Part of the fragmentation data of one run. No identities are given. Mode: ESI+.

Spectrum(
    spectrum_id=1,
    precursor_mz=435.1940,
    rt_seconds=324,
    mz=np.array([100.111, 112.125, 114.092, 131.090, 207.065, 209.166, 226.195, 265.104, 280.145, 319.266, 321.154, 333.389, 417.225, 418.210]),
    rel=np.array([37, 45, 100, 50, 65, 53, 67, 77, 46, 41, 41, 48, 74, 62])
)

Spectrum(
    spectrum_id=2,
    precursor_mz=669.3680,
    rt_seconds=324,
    mz=np.array([211.112, 233.089, 333.386, 336.129, 503.154, 532.217, 550.320, 582.031, 624.380, 628.145, 660.467, 660.902, 660.918, 669.365]),
    rel=np.array([1, 1, 2, 2, 2, 2, 1, 1, 1, 2, 2, 3, 1, 100])
)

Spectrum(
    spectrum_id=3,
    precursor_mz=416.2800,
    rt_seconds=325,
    mz=np.array([112.111, 112.116, 113.115, 114.094, 142.126, 166.131, 242.135, 316.235, 338.172, 356.187, 357.186, 370.330, 398.305, 400.143]),
    rel=np.array([44, 17, 4, 5, 8, 4, 4, 6, 11, 100, 4, 6, 6, 3])
)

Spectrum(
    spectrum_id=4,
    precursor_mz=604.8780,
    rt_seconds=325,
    mz=np.array([89.066, 251.089, 265.108, 360.226, 418.343, 455.911, 497.662, 517.309, 524.352, 540.281, 540.865, 569.212, 595.451, 597.434]),
    rel=np.array([76, 43, 48, 100, 41, 39, 94, 43, 53, 49, 98, 46, 42, 52])
)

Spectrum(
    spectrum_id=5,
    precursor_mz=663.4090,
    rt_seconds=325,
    mz=np.array([89.058, 89.063, 90.064, 133.084, 133.092, 143.105, 177.119, 362.189, 421.815, 537.244, 551.342, 563.430, 605.306, 646.348]),
    rel=np.array([58, 21, 22, 94, 100, 28, 24, 20, 21, 22, 18, 27, 17, 21])
)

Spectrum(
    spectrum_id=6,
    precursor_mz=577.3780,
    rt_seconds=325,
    mz=np.array([182.121, 198.144, 301.073, 353.139, 364.282, 415.188, 416.059, 421.462, 478.285, 506.863, 509.732, 516.347, 533.405, 560.347]),
    rel=np.array([50, 47, 26, 34, 26, 28, 38, 28, 36, 24, 29, 26, 100, 55])
)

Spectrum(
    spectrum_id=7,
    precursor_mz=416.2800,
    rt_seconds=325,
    mz=np.array([100.079, 112.113, 114.088, 145.099, 224.175, 338.172, 338.186, 356.189, 388.276, 388.292, 398.320, 399.310, 399.332, 416.281]),
    rel=np.array([4, 56, 8, 4, 5, 11, 8, 100, 4, 10, 7, 5, 4, 9])
)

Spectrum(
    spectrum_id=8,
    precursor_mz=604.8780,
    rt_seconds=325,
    mz=np.array([133.085, 293.181, 377.172, 450.326, 482.180, 540.865, 595.455, 599.110]),
    rel=np.array([58, 42, 51, 58, 79, 100, 83, 47])
)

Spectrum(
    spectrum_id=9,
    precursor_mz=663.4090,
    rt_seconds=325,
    mz=np.array([89.062, 99.086, 133.084, 133.092, 175.097, 249.097, 457.212, 472.162, 487.233, 495.703, 521.890, 553.215, 647.406, 654.974]),
    rel=np.array([100, 24, 77, 69, 14, 12, 10, 11, 13, 22, 34, 11, 12, 20])
)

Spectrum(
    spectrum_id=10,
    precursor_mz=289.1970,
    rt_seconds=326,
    mz=np.array([80.050, 83.089, 93.077, 107.058, 125.071, 125.081, 162.126, 189.136, 189.149, 190.120, 190.129, 190.142, 207.150, 208.151]),
    rel=np.array([6, 6, 5, 12, 61, 8, 6, 13, 10, 27, 17, 6, 100, 10])
)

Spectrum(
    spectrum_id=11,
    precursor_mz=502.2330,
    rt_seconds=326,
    mz=np.array([132.111, 133.087, 221.126, 269.047, 333.265, 385.721, 390.743, 392.189, 401.231, 427.069, 428.779, 450.304, 494.871, 502.228]),
    rel=np.array([60, 48, 54, 73, 57, 84, 47, 89, 52, 83, 49, 51, 74, 100])
)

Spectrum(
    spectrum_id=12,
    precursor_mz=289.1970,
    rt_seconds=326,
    mz=np.array([95.093, 107.060, 125.071, 162.131, 189.140, 190.119, 190.127, 190.143, 190.151, 192.141, 207.149, 208.154, 208.167, 228.119]),
    rel=np.array([5, 20, 72, 7, 24, 13, 39, 7, 6, 5, 100, 9, 5, 5])
)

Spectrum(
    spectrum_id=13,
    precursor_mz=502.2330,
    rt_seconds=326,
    mz=np.array([112.116, 113.068, 114.092, 114.103, 128.074, 162.051, 274.730, 285.744, 324.768, 390.322, 413.007, 456.214, 485.184, 489.559]),
    rel=np.array([85, 74, 100, 94, 62, 64, 62, 75, 74, 70, 66, 75, 56, 89])
)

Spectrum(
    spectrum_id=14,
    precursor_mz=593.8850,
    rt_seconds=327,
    mz=np.array([114.093, 279.205, 341.243, 408.286, 408.784, 464.819, 464.839, 465.328, 521.370, 521.857, 521.878, 522.367, 584.899, 585.402]),
    rel=np.array([24, 14, 19, 61, 20, 55, 55, 32, 100, 31, 52, 26, 18, 25])
)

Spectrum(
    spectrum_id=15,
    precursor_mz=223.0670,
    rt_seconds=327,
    mz=np.array([67.055, 91.052, 97.946, 97.969, 105.069, 111.045, 115.056, 117.069, 121.069, 145.067, 181.086, 181.098, 193.108, 208.106]),
    rel=np.array([12, 40, 17, 30, 15, 66, 23, 12, 33, 32, 100, 21, 14, 14])
)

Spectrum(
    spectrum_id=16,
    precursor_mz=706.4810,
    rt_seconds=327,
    mz=np.array([321.731, 520.877, 577.920, 584.406, 633.960, 634.437, 634.461, 634.951, 640.946, 677.365, 677.871, 697.984, 698.004, 698.497]),
    rel=np.array([31, 33, 32, 33, 37, 38, 48, 40, 35, 34, 59, 66, 47, 100])
)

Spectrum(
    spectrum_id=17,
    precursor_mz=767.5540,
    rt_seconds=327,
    mz=np.array([454.198, 692.169, 708.980, 710.531, 725.467, 727.238, 741.906, 749.558, 749.586, 750.543, 750.579, 751.258, 758.338, 767.561]),
    rel=np.array([1, 1, 1, 1, 1, 1, 1, 3, 2, 3, 1, 1, 2, 100])
)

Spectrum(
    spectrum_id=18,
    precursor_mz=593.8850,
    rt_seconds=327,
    mz=np.array([114.091, 210.150, 341.245, 408.282, 408.782, 464.827, 465.319, 465.832, 521.369, 521.394, 521.868, 522.376, 528.754, 584.897]),
    rel=np.array([23, 19, 23, 35, 28, 62, 36, 18, 100, 23, 56, 21, 19, 17])
)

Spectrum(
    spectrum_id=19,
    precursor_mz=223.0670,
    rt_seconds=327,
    mz=np.array([91.057, 93.980, 103.051, 105.078, 111.044, 111.051, 115.056, 121.065, 137.063, 163.078, 178.077, 179.090, 181.087, 182.101]),
    rel=np.array([17, 12, 11, 13, 71, 29, 15, 39, 13, 19, 12, 12, 100, 16])
)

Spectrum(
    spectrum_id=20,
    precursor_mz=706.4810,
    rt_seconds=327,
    mz=np.array([241.154, 472.007, 561.927, 577.422, 578.411, 586.447, 634.455, 634.950, 642.963, 697.495, 697.993, 698.484, 698.504, 698.973]),
    rel=np.array([16, 20, 18, 34, 28, 15, 65, 33, 19, 62, 100, 21, 25, 24])
)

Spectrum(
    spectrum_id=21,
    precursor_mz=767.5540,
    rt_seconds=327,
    mz=np.array([228.173, 341.246, 361.169, 510.417, 523.394, 622.492, 636.459, 662.909, 710.498, 749.450, 749.536, 749.561, 750.560, 767.562]),
    rel=np.array([1, 1, 1, 1, 1, 1, 1, 1, 1, 1, 1, 2, 2, 100])
)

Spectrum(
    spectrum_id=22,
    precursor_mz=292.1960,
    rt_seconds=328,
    mz=np.array([120.081, 120.088, 121.085, 132.057, 163.139, 176.146, 246.223, 247.228, 274.217, 275.216, 275.230]),
    rel=np.array([4, 2, 2, 1, 4, 3, 11, 2, 100, 8, 5])
)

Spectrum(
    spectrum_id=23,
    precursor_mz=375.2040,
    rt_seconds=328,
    mz=np.array([100.115, 112.115, 114.096, 120.082, 149.028, 188.053, 196.175, 208.075, 212.175, 276.205, 288.109, 294.200, 347.226, 375.201]),
    rel=np.array([53, 39, 49, 37, 66, 34, 51, 47, 37, 46, 36, 42, 34, 100])
)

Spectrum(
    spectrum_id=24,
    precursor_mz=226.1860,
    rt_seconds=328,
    mz=np.array([98.972, 141.075, 142.075, 143.085, 144.138, 157.099, 165.076, 165.085, 181.098, 183.116, 196.113, 210.121, 210.131, 211.141]),
    rel=np.array([38, 34, 20, 39, 52, 21, 65, 18, 38, 21, 72, 37, 100, 30])
)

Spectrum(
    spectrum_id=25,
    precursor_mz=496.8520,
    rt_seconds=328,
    mz=np.array([114.090, 210.149, 212.175, 213.209, 227.177, 268.215, 269.166, 283.719, 322.259, 324.760, 326.286, 333.271, 396.319, 424.843]),
    rel=np.array([100, 59, 23, 22, 47, 23, 34, 21, 33, 23, 20, 31, 20, 21])
)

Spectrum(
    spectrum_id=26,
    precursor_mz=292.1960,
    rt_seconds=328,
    mz=np.array([91.055, 107.077, 120.086, 134.094, 148.115, 163.136, 176.143, 190.162, 195.129, 246.223, 247.226, 249.080, 274.217, 275.222]),
    rel=np.array([1, 3, 6, 1, 1, 4, 3, 1, 2, 11, 2, 1, 100, 15])
)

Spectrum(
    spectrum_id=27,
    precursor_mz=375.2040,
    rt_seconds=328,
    mz=np.array([100.116, 101.021, 114.092, 126.098, 141.121, 156.083, 187.126, 227.185, 242.145, 294.200, 294.215, 299.156, 313.244, 332.127]),
    rel=np.array([43, 30, 100, 53, 32, 33, 32, 33, 37, 48, 34, 34, 35, 34])
)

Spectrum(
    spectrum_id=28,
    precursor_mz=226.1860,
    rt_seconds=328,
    mz=np.array([81.073, 128.059, 139.093, 143.086, 165.073, 166.074, 166.084, 166.117, 169.066, 183.082, 196.113, 198.073, 210.135, 211.137]),
    rel=np.array([40, 28, 41, 59, 36, 28, 33, 53, 33, 29, 100, 29, 29, 71])
)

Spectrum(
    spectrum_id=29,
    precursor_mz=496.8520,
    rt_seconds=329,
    mz=np.array([114.090, 196.172, 196.181, 210.143, 210.152, 228.163, 241.161, 268.215, 285.231, 325.260, 340.263, 341.244, 415.830, 424.836]),
    rel=np.array([100, 35, 35, 32, 35, 35, 29, 48, 29, 31, 30, 36, 35, 38])
)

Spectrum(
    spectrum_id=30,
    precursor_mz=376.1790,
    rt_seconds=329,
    mz=np.array([114.095, 149.136, 164.120, 209.168, 215.138, 227.171, 243.179, 294.210, 295.174, 303.106, 317.134, 337.139, 359.148, 359.195]),
    rel=np.array([29, 15, 17, 13, 14, 16, 14, 19, 32, 16, 13, 100, 13, 14])
)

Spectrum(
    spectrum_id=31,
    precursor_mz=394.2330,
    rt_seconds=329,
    mz=np.array([100.047, 100.053, 114.090, 114.100, 143.119, 154.069, 187.119, 295.198, 312.202, 313.183, 353.175, 365.978, 380.310, 394.228]),
    rel=np.array([15, 18, 27, 21, 26, 18, 27, 17, 100, 30, 22, 16, 16, 80])
)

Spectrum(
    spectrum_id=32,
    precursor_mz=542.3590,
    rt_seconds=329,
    mz=np.array([114.092, 227.178, 228.161, 229.163, 245.183, 279.206, 280.186, 298.202, 410.302, 411.276, 411.296, 485.679, 524.367, 525.361]),
    rel=np.array([100, 12, 80, 8, 7, 14, 8, 9, 15, 8, 13, 6, 13, 7])
)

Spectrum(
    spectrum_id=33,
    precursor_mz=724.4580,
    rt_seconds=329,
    mz=np.array([89.057, 99.083, 133.080, 133.088, 177.112, 296.196, 296.209, 327.206, 600.741, 707.443, 707.865, 708.451, 715.768, 724.448]),
    rel=np.array([8, 6, 10, 36, 22, 14, 11, 11, 7, 100, 6, 20, 7, 31])
)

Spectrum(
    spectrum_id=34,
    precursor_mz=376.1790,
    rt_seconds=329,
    mz=np.array([86.064, 100.117, 109.108, 114.091, 114.102, 115.103, 118.094, 199.113, 242.129, 276.164, 289.196, 294.213, 336.001, 337.144]),
    rel=np.array([84, 46, 43, 100, 43, 42, 85, 49, 47, 68, 43, 72, 42, 100])
)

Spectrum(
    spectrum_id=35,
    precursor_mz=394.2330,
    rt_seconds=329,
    mz=np.array([101.076, 114.090, 161.097, 185.136, 207.074, 262.151, 294.179, 312.194, 313.123, 313.184, 313.204, 353.188, 379.206, 394.239]),
    rel=np.array([15, 46, 14, 13, 16, 15, 23, 100, 14, 26, 16, 18, 18, 23])
)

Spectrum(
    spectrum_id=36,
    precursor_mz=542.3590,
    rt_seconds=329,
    mz=np.array([114.092, 115.097, 210.153, 227.178, 228.160, 245.195, 279.199, 280.193, 297.222, 379.789, 392.287, 410.302, 411.284, 524.367]),
    rel=np.array([100, 7, 10, 6, 55, 8, 10, 6, 5, 6, 6, 11, 16, 24])
)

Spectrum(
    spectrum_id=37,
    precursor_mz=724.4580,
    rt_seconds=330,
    mz=np.array([99.082, 133.083, 133.091, 175.097, 177.112, 187.134, 296.201, 297.208, 608.580, 703.332, 707.446, 707.478, 708.442, 724.465]),
    rel=np.array([16, 27, 42, 12, 36, 17, 46, 15, 16, 16, 100, 19, 48, 24])
)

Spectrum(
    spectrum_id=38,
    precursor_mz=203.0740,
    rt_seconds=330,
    mz=np.array([128.065, 129.068, 145.065, 145.075, 146.067, 159.081, 160.090, 161.092, 161.104, 162.047, 163.054, 163.062, 188.083, 203.072]),
    rel=np.array([5, 5, 51, 9, 7, 38, 100, 13, 5, 10, 9, 5, 29, 39])
)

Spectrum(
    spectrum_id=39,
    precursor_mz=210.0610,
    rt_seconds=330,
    mz=np.array([153.071, 167.074, 167.084, 180.083, 181.070, 181.084, 181.096, 191.072, 192.081, 192.091, 193.089, 194.093, 196.093, 208.075]),
    rel=np.array([3, 11, 3, 19, 3, 5, 4, 5, 18, 6, 100, 22, 10, 2])
)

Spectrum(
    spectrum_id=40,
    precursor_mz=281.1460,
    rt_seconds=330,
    mz=np.array([193.091, 194.098, 195.103, 210.093, 211.099, 212.099, 212.109, 224.107, 225.116, 238.122, 239.127, 264.176, 265.178, 266.155]),
    rel=np.array([15, 52, 9, 100, 87, 11, 15, 39, 25, 8, 15, 38, 7, 10])
)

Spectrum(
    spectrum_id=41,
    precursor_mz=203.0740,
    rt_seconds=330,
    mz=np.array([117.071, 128.062, 145.065, 146.068, 159.080, 159.090, 160.088, 161.092, 162.046, 163.055, 176.062, 188.084, 189.087, 203.072]),
    rel=np.array([2, 4, 42, 4, 27, 4, 100, 8, 7, 3, 4, 27, 3, 21])
)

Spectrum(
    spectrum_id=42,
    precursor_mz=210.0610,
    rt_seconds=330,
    mz=np.array([153.069, 166.067, 167.076, 168.092, 180.081, 181.065, 181.088, 182.099, 191.078, 192.082, 193.090, 194.095, 196.089, 208.083]),
    rel=np.array([4, 3, 11, 3, 11, 3, 7, 3, 5, 28, 100, 23, 19, 3])
)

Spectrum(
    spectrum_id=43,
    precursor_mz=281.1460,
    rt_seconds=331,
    mz=np.array([181.092, 193.093, 194.097, 210.093, 211.095, 211.106, 212.103, 224.107, 225.117, 236.120, 238.127, 239.133, 264.177, 266.155]),
    rel=np.array([13, 7, 53, 100, 56, 39, 15, 47, 11, 7, 7, 9, 51, 10])
)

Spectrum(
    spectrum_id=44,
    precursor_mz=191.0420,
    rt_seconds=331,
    mz=np.array([151.056, 163.052, 164.062, 165.068]),
    rel=np.array([57, 30, 100, 32])
)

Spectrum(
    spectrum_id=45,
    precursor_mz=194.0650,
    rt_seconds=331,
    mz=np.array([107.047, 135.044, 135.052, 152.058, 153.058, 153.069, 165.070, 166.073, 167.077, 168.077, 179.071, 179.081, 180.084, 192.082]),
    rel=np.array([6, 8, 4, 10, 3, 3, 13, 15, 100, 12, 14, 10, 5, 73])
)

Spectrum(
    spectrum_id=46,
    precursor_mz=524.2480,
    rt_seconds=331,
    mz=np.array([112.112, 114.092, 210.139, 210.155, 224.148, 226.097, 241.172, 258.221, 266.212, 367.271, 393.185, 405.115, 460.165, 506.245]),
    rel=np.array([60, 83, 100, 95, 69, 97, 62, 60, 67, 76, 83, 73, 90, 74])
)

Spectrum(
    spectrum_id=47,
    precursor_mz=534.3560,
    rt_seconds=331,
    mz=np.array([112.115, 114.097, 228.176, 243.211, 244.216, 275.219, 361.715, 361.973, 402.333, 403.317, 477.773, 501.903, 516.355, 534.352]),
    rel=np.array([25, 18, 20, 37, 21, 21, 17, 24, 20, 21, 17, 19, 19, 100])
)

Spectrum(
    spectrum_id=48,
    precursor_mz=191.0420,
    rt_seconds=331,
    mz=np.array([150.046, 151.056, 163.054, 164.064, 165.069, 189.064]),
    rel=np.array([18, 87, 48, 100, 53, 11])
)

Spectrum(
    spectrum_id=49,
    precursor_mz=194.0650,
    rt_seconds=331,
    mz=np.array([107.051, 152.062, 165.072, 165.079, 166.062, 166.073, 167.075, 167.085, 168.074, 168.087, 179.079, 180.083, 192.077, 192.087]),
    rel=np.array([12, 18, 12, 5, 6, 8, 100, 18, 9, 9, 16, 11, 33, 44])
)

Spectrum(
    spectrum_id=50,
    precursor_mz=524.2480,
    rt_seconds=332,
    mz=np.array([149.026, 210.158, 268.100, 281.228, 284.231, 293.171, 376.151, 435.201, 439.371, 441.296, 458.216, 465.194, 506.291, 506.738]),
    rel=np.array([62, 80, 57, 70, 100, 56, 65, 61, 54, 63, 58, 62, 59, 60])
)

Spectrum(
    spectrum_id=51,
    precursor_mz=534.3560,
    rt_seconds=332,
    mz=np.array([81.073, 114.089, 144.072, 212.179, 213.202, 243.218, 259.064, 280.883, 439.377, 451.728, 455.781, 460.293, 487.376, 534.352]),
    rel=np.array([9, 19, 12, 9, 15, 16, 10, 18, 11, 10, 11, 9, 15, 100])
)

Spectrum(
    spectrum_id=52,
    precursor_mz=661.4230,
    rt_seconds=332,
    mz=np.array([660.929, 661.312, 661.348, 661.437, 661.505]),
    rel=np.array([1, 1, 1, 100, 1])
)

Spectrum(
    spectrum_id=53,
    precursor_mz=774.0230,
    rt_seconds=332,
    mz=np.array([773.583, 773.898, 774.029, 774.332, 774.366, 774.419, 774.450]),
    rel=np.array([1, 1, 100, 1, 1, 1, 2])
)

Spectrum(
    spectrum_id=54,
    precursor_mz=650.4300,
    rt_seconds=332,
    mz=np.array([228.162, 464.827, 465.331, 521.359, 521.870, 528.858, 577.911, 578.410, 578.435, 584.902, 585.395, 641.440, 641.940, 642.435]),
    rel=np.array([42, 57, 37, 49, 26, 20, 100, 57, 19, 25, 25, 57, 48, 20])
)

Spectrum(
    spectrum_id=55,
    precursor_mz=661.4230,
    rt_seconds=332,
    mz=np.array([660.932, 660.972, 661.437, 661.526]),
    rel=np.array([1, 1, 100, 1])
)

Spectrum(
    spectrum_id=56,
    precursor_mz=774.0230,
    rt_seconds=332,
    mz=np.array([773.521, 773.580, 773.968, 774.030, 774.123, 774.299, 774.414, 774.466]),
    rel=np.array([1, 1, 1, 100, 1, 1, 1, 2])
)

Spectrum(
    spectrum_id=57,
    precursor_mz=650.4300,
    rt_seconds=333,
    mz=np.array([114.091, 210.152, 341.238, 464.821, 521.368, 521.869, 529.897, 577.910, 578.410, 584.901, 586.419, 641.448, 641.942, 642.442]),
    rel=np.array([15, 14, 15, 17, 41, 26, 21, 100, 85, 22, 18, 43, 50, 17])
)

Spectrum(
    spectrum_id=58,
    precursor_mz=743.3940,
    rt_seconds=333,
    mz=np.array([313.132, 331.182, 561.237, 743.404]),
    rel=np.array([1, 1, 1, 100])
)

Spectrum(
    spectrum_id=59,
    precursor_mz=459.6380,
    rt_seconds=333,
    mz=np.array([114.093, 114.100, 196.176, 210.148, 212.171, 213.193, 241.196, 309.257, 316.249, 322.249, 324.758, 337.719, 360.219, 395.775]),
    rel=np.array([100, 35, 19, 50, 20, 24, 19, 20, 35, 24, 33, 21, 34, 26])
)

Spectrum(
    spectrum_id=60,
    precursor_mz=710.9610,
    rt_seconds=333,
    mz=np.array([257.096, 323.948, 354.273, 451.153, 499.373, 542.898, 607.228, 652.270, 653.953, 657.956, 668.486, 668.508, 670.437, 680.405]),
    rel=np.array([64, 51, 42, 81, 41, 45, 53, 54, 57, 50, 100, 95, 49, 52])
)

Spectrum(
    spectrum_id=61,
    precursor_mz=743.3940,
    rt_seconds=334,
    mz=np.array([193.060, 308.110, 574.235, 726.158, 743.403]),
    rel=np.array([1, 1, 1, 1, 100])
)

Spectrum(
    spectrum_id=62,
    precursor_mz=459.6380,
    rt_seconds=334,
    mz=np.array([100.113, 114.091, 196.168, 196.180, 209.165, 210.147, 213.192, 227.185, 228.161, 276.726, 322.260, 359.726, 389.807, 435.343]),
    rel=np.array([36, 100, 34, 59, 40, 55, 34, 35, 40, 34, 44, 50, 49, 58])
)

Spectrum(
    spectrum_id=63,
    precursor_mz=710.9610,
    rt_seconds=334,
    mz=np.array([89.065, 149.022, 229.123, 329.161, 490.196, 503.376, 531.894, 567.651, 579.741, 653.965, 668.490, 668.513, 683.863, 710.971]),
    rel=np.array([1, 1, 1, 1, 2, 1, 1, 1, 1, 3, 1, 1, 1, 100])
)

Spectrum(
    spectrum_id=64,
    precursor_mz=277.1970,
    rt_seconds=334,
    mz=np.array([82.064, 96.045, 136.076, 148.122, 160.120, 177.136, 178.123, 179.119, 179.128, 195.149, 201.049, 201.061, 259.226, 262.126]),
    rel=np.array([3, 77, 3, 3, 5, 7, 100, 4, 10, 7, 6, 3, 5, 3])
)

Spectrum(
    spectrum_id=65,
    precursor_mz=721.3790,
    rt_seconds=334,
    mz=np.array([364.172, 405.251, 481.521, 485.008, 520.339, 565.414, 583.398, 592.948]),
    rel=np.array([36, 38, 56, 100, 38, 36, 55, 38])
)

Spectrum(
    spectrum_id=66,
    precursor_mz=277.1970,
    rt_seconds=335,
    mz=np.array([81.068, 86.069, 96.045, 96.053, 98.064, 133.103, 160.113, 178.124, 179.125, 195.151, 201.044, 248.114, 259.214, 262.137]),
    rel=np.array([3, 4, 52, 13, 4, 3, 4, 100, 11, 6, 4, 3, 12, 8])
)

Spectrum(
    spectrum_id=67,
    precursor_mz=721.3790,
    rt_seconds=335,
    mz=np.array([133.087, 561.100, 584.907, 695.023, 701.151, 712.504, 721.388]),
    rel=np.array([1, 1, 1, 1, 1, 1, 100])
)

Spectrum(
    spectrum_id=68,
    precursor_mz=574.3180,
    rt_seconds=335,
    mz=np.array([108.082, 190.124, 191.132, 208.134, 244.154, 285.189, 313.182, 314.187, 520.303, 521.308, 538.316, 539.321, 556.328, 557.334]),
    rel=np.array([7, 21, 1, 5, 1, 6, 17, 2, 5, 1, 100, 25, 25, 8])
)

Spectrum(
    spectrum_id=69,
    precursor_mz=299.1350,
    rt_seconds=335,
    mz=np.array([107.088, 143.093, 157.102, 189.094, 199.075, 211.076, 212.080, 213.085, 213.095, 222.075, 222.083, 225.088, 239.102, 251.145]),
    rel=np.array([2, 2, 2, 2, 2, 100, 10, 4, 4, 2, 2, 2, 3, 2])
)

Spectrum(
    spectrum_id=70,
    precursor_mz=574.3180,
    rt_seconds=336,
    mz=np.array([108.082, 190.124, 208.133, 208.143, 226.143, 285.185, 313.182, 520.305, 520.323, 521.309, 538.316, 539.321, 556.326, 557.334]),
    rel=np.array([8, 17, 6, 3, 2, 4, 19, 4, 2, 2, 100, 27, 31, 8])
)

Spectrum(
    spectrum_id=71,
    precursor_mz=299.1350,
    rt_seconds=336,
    mz=np.array([157.105, 169.102, 181.097, 199.074, 208.133, 211.077, 212.076, 212.088, 214.071, 222.081, 254.214, 257.179, 281.150, 282.157]),
    rel=np.array([3, 3, 3, 2, 3, 100, 9, 3, 2, 14, 4, 2, 2, 2])
)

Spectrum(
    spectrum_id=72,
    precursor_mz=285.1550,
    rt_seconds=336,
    mz=np.array([91.055, 109.104, 117.072, 119.088, 157.097, 157.108, 183.082, 183.115, 183.126, 197.098, 209.146, 211.108, 211.121, 229.124]),
    rel=np.array([36, 32, 37, 45, 52, 43, 45, 58, 34, 65, 41, 52, 58, 100])
)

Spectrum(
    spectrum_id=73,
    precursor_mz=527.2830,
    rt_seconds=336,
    mz=np.array([89.059, 114.091, 133.083, 134.090, 144.076, 144.083, 166.074, 177.109, 177.117, 469.776, 503.335, 510.289, 525.310, 527.279]),
    rel=np.array([100, 54, 53, 22, 86, 83, 18, 21, 22, 50, 18, 41, 37, 59])
)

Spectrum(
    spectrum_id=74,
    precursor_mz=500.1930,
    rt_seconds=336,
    mz=np.array([114.087, 210.155, 221.016, 301.150, 306.222, 306.237, 307.229, 324.231, 324.243, 325.240, 394.307, 423.209, 425.088, 435.815]),
    rel=np.array([11, 12, 35, 17, 100, 21, 21, 61, 22, 21, 14, 11, 13, 11])
)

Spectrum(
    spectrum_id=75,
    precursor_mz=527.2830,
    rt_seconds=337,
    mz=np.array([89.059, 114.078, 133.087, 144.076, 157.093, 166.089, 177.108, 210.115, 299.208, 303.221, 333.270, 498.044, 517.821, 527.275]),
    rel=np.array([18, 19, 100, 61, 43, 17, 22, 17, 21, 36, 15, 22, 18, 25])
)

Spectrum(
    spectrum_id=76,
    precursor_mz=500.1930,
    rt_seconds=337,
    mz=np.array([114.084, 114.094, 286.149, 306.216, 306.227, 307.247, 322.748, 324.224, 324.238, 325.772, 383.264, 407.207, 444.325, 447.348]),
    rel=np.array([36, 100, 38, 95, 89, 67, 31, 54, 48, 39, 60, 32, 37, 38])
)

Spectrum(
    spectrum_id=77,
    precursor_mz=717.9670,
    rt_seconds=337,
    mz=np.array([717.468, 717.514, 717.979, 718.306, 718.362, 718.404]),
    rel=np.array([1, 1, 100, 1, 1, 1])
)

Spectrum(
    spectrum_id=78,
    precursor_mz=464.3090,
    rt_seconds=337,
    mz=np.array([114.093, 155.127, 196.169, 209.169, 210.151, 212.175, 213.198, 220.182, 227.177, 228.159, 268.213, 268.717, 276.737, 341.243]),
    rel=np.array([100, 14, 17, 12, 28, 12, 19, 14, 12, 24, 30, 13, 12, 16])
)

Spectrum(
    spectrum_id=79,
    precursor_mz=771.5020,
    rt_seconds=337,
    mz=np.array([424.243, 743.420, 771.509]),
    rel=np.array([1, 1, 100])
)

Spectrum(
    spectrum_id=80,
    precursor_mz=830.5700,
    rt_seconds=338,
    mz=np.array([605.242, 616.215, 655.382, 813.347, 830.571]),
    rel=np.array([1, 1, 1, 1, 100])
)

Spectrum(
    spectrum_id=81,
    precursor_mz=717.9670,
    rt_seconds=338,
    mz=np.array([717.462, 717.485, 717.979, 718.327, 718.351]),
    rel=np.array([1, 1, 100, 1, 1])
)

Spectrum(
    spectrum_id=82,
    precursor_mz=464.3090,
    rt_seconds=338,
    mz=np.array([114.092, 155.131, 196.176, 210.150, 213.197, 220.186, 228.162, 268.212, 268.714, 276.732, 277.229, 326.284, 381.299, 439.368]),
    rel=np.array([100, 14, 13, 26, 11, 17, 23, 25, 16, 13, 11, 11, 12, 18])
)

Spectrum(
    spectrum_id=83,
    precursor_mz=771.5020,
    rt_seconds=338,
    mz=np.array([129.098, 187.130, 407.127, 491.051, 537.337, 621.310, 656.798, 669.311, 727.285, 732.544, 743.402, 743.901, 753.510, 771.511]),
    rel=np.array([1, 1, 1, 1, 1, 1, 1, 1, 1, 1, 1, 1, 1, 100])
)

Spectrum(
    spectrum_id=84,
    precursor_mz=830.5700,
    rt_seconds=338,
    mz=np.array([661.935, 773.453, 807.153, 814.268, 830.571]),
    rel=np.array([1, 1, 1, 1, 100])
)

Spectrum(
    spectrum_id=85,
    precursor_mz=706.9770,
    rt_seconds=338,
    mz=np.array([521.375, 577.900, 577.924, 578.414, 634.446, 634.466, 634.979, 635.452, 641.437, 642.437, 642.968, 697.988, 698.491, 698.985]),
    rel=np.array([47, 18, 23, 19, 51, 16, 20, 24, 16, 14, 14, 100, 72, 25])
)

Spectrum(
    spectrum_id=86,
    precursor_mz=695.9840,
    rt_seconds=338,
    mz=np.array([454.337, 510.379, 566.926, 567.417, 574.417, 623.466, 623.962, 624.479, 630.445, 630.954, 686.986, 687.482, 687.502, 687.989]),
    rel=np.array([38, 49, 23, 49, 38, 75, 69, 23, 38, 35, 100, 78, 59, 44])
)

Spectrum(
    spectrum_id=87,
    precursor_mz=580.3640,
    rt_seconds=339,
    mz=np.array([144.074, 184.075, 203.154, 357.156, 401.332, 418.334, 418.364, 419.326, 419.352, 437.260, 447.742, 462.103, 463.995, 467.274]),
    rel=np.array([7, 10, 9, 10, 8, 100, 15, 24, 23, 12, 8, 8, 7, 13])
)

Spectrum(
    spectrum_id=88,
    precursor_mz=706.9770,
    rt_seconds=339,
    mz=np.array([228.165, 521.370, 577.912, 578.414, 585.397, 634.443, 634.468, 634.944, 634.967, 697.973, 697.995, 698.483, 698.516, 698.986]),
    rel=np.array([33, 48, 66, 43, 43, 89, 48, 32, 48, 67, 70, 100, 31, 69])
)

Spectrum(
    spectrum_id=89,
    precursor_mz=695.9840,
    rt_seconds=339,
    mz=np.array([228.160, 341.244, 454.343, 566.924, 567.414, 575.429, 623.461, 623.970, 624.462, 630.448, 630.965, 686.990, 687.489, 688.001]),
    rel=np.array([45, 23, 19, 21, 35, 22, 36, 35, 19, 41, 31, 100, 93, 34])
)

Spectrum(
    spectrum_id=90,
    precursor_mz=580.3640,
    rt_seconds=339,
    mz=np.array([142.121, 225.172, 249.189, 339.231, 341.233, 400.327, 418.323, 418.345, 419.333, 431.831, 500.218, 542.319, 564.901, 572.396]),
    rel=np.array([18, 19, 23, 20, 28, 31, 49, 100, 73, 21, 24, 18, 27, 22])
)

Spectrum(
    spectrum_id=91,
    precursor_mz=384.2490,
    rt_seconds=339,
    mz=np.array([100.114, 114.092, 138.128, 196.171, 209.166, 210.150, 213.191, 220.132, 220.183, 268.229, 271.115, 322.251, 323.234, 326.302]),
    rel=np.array([70, 100, 45, 62, 58, 48, 31, 27, 43, 35, 40, 58, 37, 31])
)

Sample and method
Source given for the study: cover crops
Preparation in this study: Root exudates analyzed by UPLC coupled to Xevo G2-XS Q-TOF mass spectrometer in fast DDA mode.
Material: root exudate
Dataset: CoverCrop RootExudates LCMS/MS DDA
